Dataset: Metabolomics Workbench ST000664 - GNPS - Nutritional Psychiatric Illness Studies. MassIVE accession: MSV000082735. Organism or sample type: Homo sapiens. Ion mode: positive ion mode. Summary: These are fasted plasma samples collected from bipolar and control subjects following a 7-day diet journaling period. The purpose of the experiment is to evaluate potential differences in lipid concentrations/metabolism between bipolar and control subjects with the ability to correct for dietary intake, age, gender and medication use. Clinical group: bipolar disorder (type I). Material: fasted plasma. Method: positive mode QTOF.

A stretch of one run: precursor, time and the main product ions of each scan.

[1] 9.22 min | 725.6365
-----
mz 59.0633 y 14
mz 100.1133 y 2
mz 324.2262 y 1
mz 408.3779 y 1
mz 665.5242 y 1
mz 666.4988 y 1
mz 667.6760 y 1
mz 690.5052 y 1
mz 725.6373 y 100
-----

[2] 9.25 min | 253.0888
-----
mz 59.0639 y 43
mz 116.9685 y 68
mz 134.9792 y 7
mz 195.0370 y 100
mz 253.0928 y 9
-----

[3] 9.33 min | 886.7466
-----
mz 277.2127 y 2
mz 565.4803 y 5
mz 573.4803 y 4
mz 575.5042 y 11
mz 577.5195 y 2
mz 587.4669 y 17
mz 589.4805 y 14
mz 591.4979 y 4
mz 599.5005 y 5
mz 601.5135 y 7
mz 603.5432 y 2
mz 613.4773 y 16
mz 615.5083 y 2
mz 782.5648 y 2
mz 869.7205 y 38
mz 886.7429 y 100
-----

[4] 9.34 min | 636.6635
-----
mz 268.2993 y 33
mz 286.3100 y 6
mz 368.3881 y 13
mz 618.6492 y 48
mz 636.6544 y 100
-----

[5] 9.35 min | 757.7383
-----
mz 83.0864 y 2
mz 100.1125 y 30
mz 337.2408 y 7
mz 338.2460 y 5
mz 675.5848 y 38
mz 696.5964 y 3
mz 697.5807 y 21
mz 757.7444 y 100
-----

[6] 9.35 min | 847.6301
-----
mz 59.0634 y 7
mz 195.0354 y 100
mz 431.3852 y 5
mz 680.6198 y 9
mz 787.5976 y 4
mz 847.6320 y 40
-----

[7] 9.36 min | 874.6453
-----
mz 217.0173 y 48
mz 577.5112 y 6
mz 601.5118 y 6
mz 680.6135 y 100
mz 874.6455 y 94
-----

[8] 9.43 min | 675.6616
-----
mz 360.3523 y 17
mz 640.6273 y 100
mz 675.6623 y 7
-----

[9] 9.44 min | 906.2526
-----
mz 59.0632 y 1
mz 184.0729 y 1
mz 221.0841 y 4
mz 267.0004 y 1
mz 281.0516 y 3
mz 295.1053 y 1
mz 341.0176 y 4
mz 355.0695 y 12
mz 415.0357 y 1
mz 429.0888 y 19
mz 503.1066 y 2
mz 651.1332 y 1
mz 889.2326 y 1
mz 906.2536 y 100
-----

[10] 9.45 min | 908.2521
-----
mz 184.0761 y 2
mz 221.0841 y 2
mz 281.0501 y 2
mz 341.0185 y 2
mz 355.0703 y 6
mz 356.0714 y 2
mz 357.0703 y 3
mz 429.0897 y 6
mz 430.0902 y 5
mz 431.0897 y 6
mz 587.4680 y 1
mz 597.4860 y 13
mz 599.5049 y 9
mz 601.5209 y 1
mz 623.5079 y 2
mz 891.6738 y 1
mz 891.7092 y 5
mz 908.2559 y 100
-----

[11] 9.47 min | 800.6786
-----
mz 264.2682 y 18
mz 502.4954 y 18
mz 599.5060 y 9
mz 782.7332 y 100
mz 800.6706 y 49
-----

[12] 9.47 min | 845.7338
-----
mz 429.3712 y 100
mz 487.4196 y 5
mz 787.5992 y 8
-----

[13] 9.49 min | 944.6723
-----
mz 341.3069 y 29
mz 359.3165 y 55
mz 389.1446 y 9
mz 403.1553 y 7
mz 427.2560 y 9
mz 471.2119 y 9
mz 471.2337 y 8
mz 483.3869 y 29
mz 551.5199 y 7
mz 553.3021 y 17
mz 569.3321 y 100
mz 625.4645 y 15
mz 704.5876 y 7
mz 884.5809 y 8
mz 886.7286 y 7
mz 909.7701 y 9
mz 927.6315 y 16
mz 944.6667 y 33
-----

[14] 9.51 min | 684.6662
-----
mz 341.3039 y 6
mz 369.3497 y 13
mz 383.3499 y 8
mz 649.6100 y 100
-----

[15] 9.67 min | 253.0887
-----
mz 59.0638 y 41
mz 116.9687 y 65
mz 134.9792 y 6
mz 195.0375 y 100
mz 253.0922 y 11
-----

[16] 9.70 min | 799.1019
-----
mz 217.0182 y 65
mz 411.0452 y 100
mz 587.0574 y 5
mz 605.0709 y 28
mz 799.0993 y 20
-----

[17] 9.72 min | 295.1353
-----
mz 116.9687 y 55
mz 134.9791 y 6
mz 195.0366 y 100
mz 237.0840 y 99
-----

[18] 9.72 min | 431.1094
-----
mz 116.9688 y 17
mz 134.9797 y 4
mz 195.0369 y 80
mz 237.0826 y 100
mz 431.1097 y 9
-----

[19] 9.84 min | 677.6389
-----
mz 323.3224 y 3
mz 338.3406 y 2
mz 339.3427 y 9
mz 340.3483 y 6
mz 579.5324 y 6
mz 642.6300 y 14
mz 660.6555 y 43
mz 677.6421 y 100
-----

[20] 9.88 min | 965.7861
-----
mz 217.0153 y 6
mz 429.3716 y 55
mz 445.3636 y 9
mz 503.4031 y 3
mz 771.6420 y 57
mz 965.7817 y 100
-----

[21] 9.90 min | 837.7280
-----
mz 59.0637 y 1
mz 313.2701 y 2
mz 429.3694 y 3
mz 523.4667 y 2
mz 524.4670 y 5
mz 549.4854 y 5
mz 550.4869 y 8
mz 551.5016 y 8
mz 552.5012 y 14
mz 564.4673 y 2
mz 577.5170 y 6
mz 578.5175 y 15
mz 605.5424 y 2
mz 606.5477 y 4
mz 654.6132 y 2
mz 778.5964 y 3
mz 820.7049 y 3
mz 837.7165 y 100
-----

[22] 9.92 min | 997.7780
-----
mz 195.0367 y 33
mz 196.0406 y 7
mz 429.3708 y 100
mz 445.3631 y 9
mz 997.7714 y 19
-----

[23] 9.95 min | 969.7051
-----
mz 116.9689 y 5
mz 195.0361 y 100
mz 337.2752 y 5
mz 622.4883 y 5
mz 623.5048 y 15
mz 624.5045 y 28
mz 647.5041 y 14
mz 648.5040 y 32
mz 650.5128 y 8
mz 824.6668 y 5
mz 952.7485 y 9
mz 969.6967 y 40
-----

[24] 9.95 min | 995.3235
-----
mz 116.9691 y 5
mz 195.0359 y 100
mz 995.3290 y 40
-----

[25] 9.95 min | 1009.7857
-----
mz 59.0647 y 3
mz 195.0380 y 1
mz 815.6677 y 1
mz 815.6966 y 2
mz 823.6782 y 4
mz 824.6687 y 2
mz 848.6865 y 2
mz 849.7260 y 3
mz 851.6966 y 1
mz 924.6998 y 14
mz 927.7373 y 2
mz 929.6697 y 2
mz 949.6625 y 9
mz 949.7155 y 1
mz 950.6667 y 2
mz 950.7017 y 2
mz 965.6809 y 2
mz 1009.7808 y 100
-----

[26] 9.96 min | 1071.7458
-----
mz 116.9690 y 6
mz 195.0364 y 97
mz 1071.7520 y 100
-----

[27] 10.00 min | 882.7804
-----
mz 197.0814 y 46
mz 198.0849 y 18
mz 199.0871 y 5
mz 561.4866 y 9
mz 583.4686 y 8
mz 585.4856 y 56
mz 587.5013 y 54
mz 589.5147 y 5
mz 597.4860 y 35
mz 599.5007 y 15
mz 601.5184 y 11
mz 623.4998 y 5
mz 847.6968 y 11
mz 864.8100 y 5
mz 865.7057 y 100
-----

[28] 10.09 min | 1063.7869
-----
mz 184.0712 y 8
mz 195.0363 y 17
mz 237.0816 y 100
mz 869.6883 y 7
mz 869.7322 y 8
mz 875.6870 y 10
mz 875.7115 y 10
mz 877.7147 y 6
mz 899.6799 y 8
mz 901.7143 y 60
mz 902.7144 y 26
mz 1003.6838 y 12
mz 1003.7177 y 10
mz 1045.8905 y 8
mz 1046.6953 y 13
-----

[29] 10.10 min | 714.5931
-----
mz 367.3331 y 10
mz 369.3494 y 100
mz 714.5995 y 37
-----

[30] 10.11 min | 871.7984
-----
mz 261.2215 y 13
mz 313.2736 y 9
mz 549.4857 y 10
mz 550.4885 y 16
mz 571.4696 y 13
mz 572.4741 y 25
mz 573.4851 y 57
mz 574.4879 y 84
mz 575.5003 y 73
mz 576.5029 y 100
mz 578.5197 y 16
mz 597.4855 y 51
mz 598.4885 y 87
mz 599.5019 y 21
mz 600.5037 y 44
mz 602.5203 y 10
mz 836.7166 y 19
mz 854.7249 y 94
-----

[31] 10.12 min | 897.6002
-----
mz 261.2204 y 6
mz 263.2361 y 5
mz 337.2728 y 5
mz 339.2865 y 4
mz 574.4873 y 6
mz 576.5019 y 6
mz 597.4844 y 36
mz 598.4875 y 59
mz 599.4993 y 75
mz 600.5018 y 100
mz 601.5156 y 44
mz 602.5178 y 72
mz 624.5026 y 7
mz 626.5173 y 7
mz 862.7283 y 13
mz 880.7390 y 95
mz 894.8828 y 5
-----

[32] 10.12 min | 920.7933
-----
mz 293.2265 y 5
mz 311.2369 y 10
mz 313.2727 y 6
mz 337.2731 y 6
mz 573.4840 y 10
mz 575.4993 y 100
mz 599.5004 y 31
mz 601.5153 y 13
mz 621.4849 y 10
mz 623.5002 y 42
mz 625.5160 y 10
mz 647.5004 y 44
mz 649.5161 y 6
mz 903.7385 y 38
mz 917.8011 y 5
-----

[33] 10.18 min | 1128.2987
-----
mz 207.0279 y 1
mz 221.0838 y 3
mz 281.0508 y 3
mz 295.1043 y 1
mz 341.0173 y 2
mz 355.0709 y 10
mz 369.1242 y 1
mz 415.0343 y 1
mz 429.0852 y 11
mz 489.0564 y 1
mz 503.1056 y 3
mz 577.1245 y 1
mz 1069.9045 y 1
mz 1111.2695 y 1
mz 1111.2965 y 1
mz 1128.3059 y 100
-----

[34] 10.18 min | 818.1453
-----
mz 184.0747 y 34
mz 245.2298 y 10
mz 252.2679 y 13
mz 518.5286 y 67
mz 519.4348 y 14
mz 520.4703 y 19
mz 521.4499 y 80
mz 521.4819 y 24
mz 523.4804 y 14
mz 545.4578 y 88
mz 551.5013 y 100
mz 575.5018 y 35
mz 601.5135 y 31
mz 760.5787 y 12
mz 800.7682 y 30
mz 800.7802 y 18
mz 801.6871 y 48
mz 801.7151 y 18
-----

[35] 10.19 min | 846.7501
-----
mz 263.2373 y 13
mz 265.2526 y 4
mz 547.4665 y 78
mz 549.4820 y 100
mz 573.4818 y 83
mz 575.4971 y 77
mz 577.5125 y 6
mz 601.5123 y 80
mz 603.5270 y 10
mz 811.7115 y 9
mz 829.7204 y 45
mz 844.0297 y 9
mz 846.7449 y 57
-----

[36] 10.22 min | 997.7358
-----
mz 116.9680 y 4
mz 195.0360 y 100
mz 997.7361 y 85
-----

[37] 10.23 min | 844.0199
-----
mz 184.0775 y 14
mz 233.1842 y 21
mz 313.2762 y 15
mz 523.4669 y 61
mz 545.4446 y 25
mz 547.4775 y 82
mz 549.4849 y 25
mz 571.4686 y 48
mz 573.4872 y 24
mz 577.5126 y 100
mz 598.5801 y 34
mz 599.4950 y 41
mz 599.5253 y 13
mz 785.5883 y 59
mz 786.5993 y 25
mz 809.7050 y 20
mz 826.8163 y 15
mz 827.7012 y 25
-----

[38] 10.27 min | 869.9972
-----
mz 509.4546 y 38
mz 523.4567 y 35
mz 549.4759 y 89
mz 549.5024 y 50
mz 551.5322 y 21
mz 563.5085 y 52
mz 570.5563 y 34
mz 573.4769 y 41
mz 575.4981 y 53
mz 577.5391 y 52
mz 597.4817 y 100
mz 598.4710 y 31
mz 598.6016 y 42
mz 599.5093 y 53
mz 601.4942 y 44
mz 811.6094 y 79
mz 852.6867 y 24
mz 853.7403 y 31
-----

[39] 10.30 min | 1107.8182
-----
mz 59.0639 y 4
mz 195.0371 y 18
mz 253.0890 y 100
mz 913.7932 y 16
mz 1107.8177 y 7
-----

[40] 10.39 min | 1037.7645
-----
mz 116.9689 y 6
mz 195.0366 y 100
mz 695.4460 y 4
mz 843.6976 y 7
mz 853.7169 y 11
mz 855.7208 y 7
mz 878.7253 y 6
mz 879.7108 y 13
mz 879.7401 y 28
mz 879.7723 y 6
mz 955.7573 y 8
-----

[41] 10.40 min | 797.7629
-----
mz 496.4414 y 5
mz 523.4700 y 52
mz 524.4736 y 100
mz 551.4999 y 25
mz 552.5046 y 51
mz 580.5356 y 5
-----

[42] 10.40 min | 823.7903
-----
mz 523.4700 y 51
mz 524.4728 y 77
mz 549.4849 y 63
mz 550.4878 y 100
mz 551.4999 y 16
mz 552.5048 y 31
mz 577.5160 y 35
mz 578.5197 y 74
mz 806.7261 y 4
-----

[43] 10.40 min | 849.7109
-----
mz 549.4846 y 57
mz 550.4875 y 75
mz 551.4998 y 52
mz 552.5030 y 66
mz 575.4991 y 76
mz 576.5027 y 100
mz 577.5154 y 39
mz 578.5176 y 56
mz 603.5323 y 18
mz 604.5355 y 40
mz 832.7419 y 12
mz 847.0427 y 6
-----

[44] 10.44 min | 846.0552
-----
mz 252.2597 y 19
mz 546.5523 y 57
mz 547.4635 y 74
mz 548.4747 y 29
mz 549.4800 y 50
mz 549.5014 y 22
mz 550.4945 y 22
mz 573.4601 y 29
mz 573.4878 y 100
mz 575.5013 y 37
mz 577.5128 y 29
mz 601.4985 y 15
mz 601.5286 y 22
mz 603.5234 y 23
mz 787.5872 y 17
mz 788.6352 y 26
mz 828.7044 y 66
mz 828.7328 y 18
-----

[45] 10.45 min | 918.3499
-----
mz 612.8824 y 26
mz 613.8868 y 100
mz 614.8951 y 27
mz 918.3429 y 69
-----

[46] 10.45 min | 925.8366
-----
mz 203.1792 y 7
mz 269.2255 y 7
mz 287.2363 y 11
mz 339.2885 y 7
mz 577.5150 y 13
mz 578.5171 y 29
mz 602.5184 y 8
mz 603.5293 y 60
mz 604.5341 y 100
mz 623.4992 y 10
mz 624.5013 y 22
mz 625.5142 y 24
mz 626.5183 y 47
mz 627.5298 y 13
mz 628.5327 y 24
mz 651.5283 y 11
mz 652.5317 y 25
mz 908.7694 y 58
-----

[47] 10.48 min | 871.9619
-----
mz 549.4805 y 25
mz 550.4943 y 22
mz 551.5090 y 14
mz 572.4792 y 16
mz 572.5695 y 100
mz 573.4888 y 30
mz 574.4871 y 53
mz 574.5845 y 18
mz 575.4894 y 35
mz 575.5219 y 22
mz 576.5118 y 60
mz 577.5160 y 17
mz 598.4873 y 27
mz 599.5049 y 56
mz 600.5106 y 21
mz 600.6056 y 14
mz 854.7229 y 39
mz 854.8471 y 17
-----

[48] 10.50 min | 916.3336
-----
mz 59.0633 y 4
mz 610.8702 y 9
mz 611.8757 y 79
mz 612.8828 y 73
mz 613.8881 y 32
mz 614.8915 y 4
mz 916.3326 y 100
-----

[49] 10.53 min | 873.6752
-----
mz 551.4983 y 5
mz 552.5035 y 8
mz 563.4998 y 5
mz 573.4810 y 13
mz 574.4889 y 24
mz 575.5017 y 54
mz 576.5038 y 100
mz 577.5164 y 17
mz 578.5184 y 20
mz 599.4976 y 37
mz 600.5016 y 75
mz 601.5137 y 11
mz 602.5193 y 13
mz 856.7426 y 45
-----

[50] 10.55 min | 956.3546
-----
mz 59.0630 y 6
mz 100.1135 y 4
mz 575.5037 y 1
mz 602.5355 y 1
mz 606.5504 y 1
mz 628.5295 y 1
mz 649.5222 y 1
mz 651.5302 y 1
mz 654.5435 y 2
mz 658.5733 y 1
mz 671.5088 y 1
mz 673.5030 y 2
mz 921.8818 y 1
mz 923.3077 y 1
mz 938.8622 y 1
mz 953.6797 y 1
mz 956.3542 y 100
-----

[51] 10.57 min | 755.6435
-----
mz 59.0641 y 33
mz 369.3481 y 6
mz 473.5021 y 7
mz 738.5984 y 2
mz 755.6356 y 100
-----

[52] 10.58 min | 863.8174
-----
mz 562.4866 y 5
mz 563.5003 y 55
mz 564.5039 y 100
mz 565.5173 y 18
mz 566.5193 y 37
mz 575.5002 y 19
mz 576.5045 y 37
mz 577.5152 y 23
mz 578.5189 y 49
mz 589.5153 y 37
mz 590.5204 y 80
mz 591.5316 y 4
mz 592.5356 y 10
mz 603.5283 y 17
mz 604.5341 y 38
mz 846.7571 y 7
-----

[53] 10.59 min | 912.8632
-----
mz 264.2675 y 27
mz 287.2364 y 7
mz 565.5127 y 19
mz 589.5090 y 10
mz 591.5314 y 90
mz 599.5028 y 7
mz 608.8563 y 9
mz 609.8681 y 7
mz 613.5177 y 19
mz 614.6200 y 26
mz 615.5283 y 17
mz 625.5183 y 23
mz 627.5362 y 12
mz 630.6171 y 19
mz 632.6320 y 86
mz 639.5231 y 7
mz 894.8610 y 100
mz 895.7737 y 25
-----

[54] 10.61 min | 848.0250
-----
mz 547.4906 y 11
mz 548.4704 y 13
mz 549.4846 y 47
mz 550.4944 y 32
mz 551.4928 y 15
mz 551.5082 y 18
mz 573.4753 y 11
mz 573.4954 y 15
mz 574.4844 y 21
mz 575.4992 y 100
mz 576.5102 y 31
mz 577.5184 y 29
mz 601.5142 y 20
mz 602.5056 y 7
mz 602.5336 y 10
mz 603.5259 y 9
mz 789.5851 y 7
mz 830.7590 y 11
-----

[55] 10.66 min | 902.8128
-----
mz 265.2529 y 6
mz 339.2894 y 5
mz 575.5004 y 10
mz 577.5161 y 14
mz 601.5144 y 46
mz 603.5290 y 100
mz 605.1414 y 8
mz 605.5433 y 42
mz 629.5466 y 24
mz 885.7848 y 28
mz 899.9099 y 5
mz 902.8080 y 52
-----

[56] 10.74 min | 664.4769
-----
mz 243.2108 y 5
mz 367.3262 y 4
mz 369.3500 y 100
-----

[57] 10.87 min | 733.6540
-----
mz 59.0634 y 31
mz 184.0742 y 3
mz 189.1629 y 2
mz 233.2314 y 5
mz 239.2336 y 2
mz 243.2055 y 3
mz 369.3521 y 22
mz 412.3883 y 2
mz 733.6569 y 100
-----

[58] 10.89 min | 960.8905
-----
mz 100.1131 y 5
mz 415.3550 y 2
mz 645.5175 y 4
mz 673.5133 y 5
mz 737.6379 y 33
mz 943.8016 y 18
mz 960.8775 y 100
-----

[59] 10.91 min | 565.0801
-----
mz 195.0352 y 24
mz 310.9964 y 6
mz 329.0079 y 11
mz 371.0534 y 100
mz 565.0822 y 8
-----

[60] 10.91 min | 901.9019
-----
mz 252.2702 y 5
mz 577.5139 y 4
mz 578.5120 y 8
mz 600.5095 y 8
mz 601.5164 y 37
mz 602.5188 y 100
mz 602.6212 y 61
mz 603.5294 y 30
mz 604.5380 y 54
mz 604.6309 y 5
mz 628.5317 y 11
mz 884.7758 y 26
mz 884.8659 y 22
-----
